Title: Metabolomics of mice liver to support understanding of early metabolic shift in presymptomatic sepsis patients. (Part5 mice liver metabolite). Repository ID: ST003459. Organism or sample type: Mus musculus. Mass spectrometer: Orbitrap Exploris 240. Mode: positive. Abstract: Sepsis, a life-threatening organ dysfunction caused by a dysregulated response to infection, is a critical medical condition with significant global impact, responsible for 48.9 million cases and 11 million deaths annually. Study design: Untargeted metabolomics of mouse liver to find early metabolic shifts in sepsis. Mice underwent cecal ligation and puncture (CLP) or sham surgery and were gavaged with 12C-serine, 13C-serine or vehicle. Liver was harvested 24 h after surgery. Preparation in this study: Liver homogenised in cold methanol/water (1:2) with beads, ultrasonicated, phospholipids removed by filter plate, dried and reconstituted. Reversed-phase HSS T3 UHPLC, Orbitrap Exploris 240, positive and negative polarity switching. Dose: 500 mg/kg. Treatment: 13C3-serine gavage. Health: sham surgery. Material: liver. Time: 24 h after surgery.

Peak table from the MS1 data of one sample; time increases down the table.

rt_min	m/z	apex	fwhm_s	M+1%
6.81	567.312	1.4e5	3	-
6.81	572.336	1.3e5	3	-
6.81	127.075	1.2e5	25	-
6.81	120.102	9.1e4	155	-
6.83	608.386	8.5e5	3	-
6.83	728.333	4.9e5	3	62
6.83	839.473	4.8e5	3	113
6.83	143.070	3.8e5	3	-
6.83	580.829	2.3e5	7	-
6.84	714.902	1.0e6	3	85
6.84	696.797	6.9e5	3	-
6.84	188.128	6.7e5	3	-
6.84	696.595	5.7e5	3	-
6.84	495.821	5.3e5	3	50
6.84	498.832	4.4e5	3	45
6.84	556.802	3.7e5	3	-
6.84	441.250	3.7e5	3	-
6.84	696.396	3.7e5	3	-
6.84	696.995	3.4e5	3	-
6.84	870.494	3.1e5	3	-
6.84	580.665	2.9e5	3	-
6.84	474.278	2.7e5	3	-
6.84	153.091	2.7e5	5	-
6.84	710.915	2.6e5	2	-
6.84	202.144	2.4e5	3	-
6.84	152.107	2.3e5	3	-
6.84	107.085	2.1e5	6	-
6.84	803.587	2.1e5	5	-
6.84	652.347	2.0e5	5	66
6.84	125.096	1.9e5	21	-
6.84	135.080	1.9e5	3	-
6.84	142.123	1.7e5	3	-
6.84	711.388	1.7e5	3	-
6.84	399.697	1.6e5	4	57
6.85	301.152	1.0e6	4	17
6.85	302.207	6.4e5	3	-
6.85	631.817	4.7e5	3	70
6.85	714.389	3.2e5	3	90
6.85	232.154	3.2e5	3	-
6.85	211.133	1.7e5	15	-
6.85	141.091	1.6e5	10	-
6.85	805.308	9.9e4	6	-
6.86	668.113	4.1e5	3	-
6.86	515.737	3.5e5	3	-
6.86	668.364	2.9e5	3	-
6.86	664.304	2.4e5	4	-
6.86	154.123	1.2e5	3	-
6.87	226.141	1.2e6	4	-
6.87	155.107	9.3e5	4	-
6.87	514.335	8.1e5	3	-
6.87	342.239	7.6e5	3	-
6.87	652.412	6.4e5	3	-
6.87	623.317	6.3e5	3	86
6.87	521.239	6.1e5	3	69
6.87	320.161	6.1e5	3	-
6.87	571.357	5.4e5	3	-
6.87	173.117	4.3e5	4	-
6.87	350.207	2.6e5	5	-
6.87	372.189	1.9e5	5	-
6.87	883.462	1.8e5	3	-
6.87	186.149	1.1e5	3	-
6.87	128.071	9.7e4	74	-
6.88	582.659	8.3e5	3	95
6.88	781.208	5.3e5	3	-
6.88	109.101	5.2e5	5	-
6.88	435.215	5.2e5	3	56
6.88	781.434	4.6e5	2	-
6.88	413.276	4.3e5	3	-
6.88	703.190	2.6e5	3	-
6.88	169.122	2.6e5	3	-
6.88	617.329	2.5e5	6	-
6.88	556.320	2.4e5	3	-
6.88	187.133	2.2e5	4	-
6.88	810.087	1.9e5	3	-
6.88	372.259	1.7e5	3	-
6.88	806.929	1.4e5	3	93
6.88	769.407	1.2e5	5	-
6.88	130.963	8.6e4	110	-
6.89	443.287	9.4e5	3	-
6.89	381.211	7.8e5	3	-
6.89	757.396	7.6e5	3	-
6.89	757.143	7.2e5	3	66
6.89	718.722	5.2e5	3	123
6.89	756.896	5.0e5	3	58
6.89	594.807	4.8e5	3	74
6.89	761.421	3.6e5	5	-
6.89	780.980	3.5e5	3	132
6.89	703.391	3.5e5	3	-
6.89	364.223	3.2e5	6	-
6.89	373.245	3.0e5	5	-
6.89	878.606	2.6e5	3	-
6.89	741.907	2.4e5	3	-
6.89	878.475	2.4e5	5	-
6.89	761.755	2.3e5	3	73
6.89	571.068	1.8e5	3	-
6.89	809.081	1.3e5	3	-
6.89	127.112	1.2e5	3	-
6.90	696.870	5.9e5	3	61
6.90	99.026	5.6e5	3	-
6.90	708.716	4.3e5	3	111
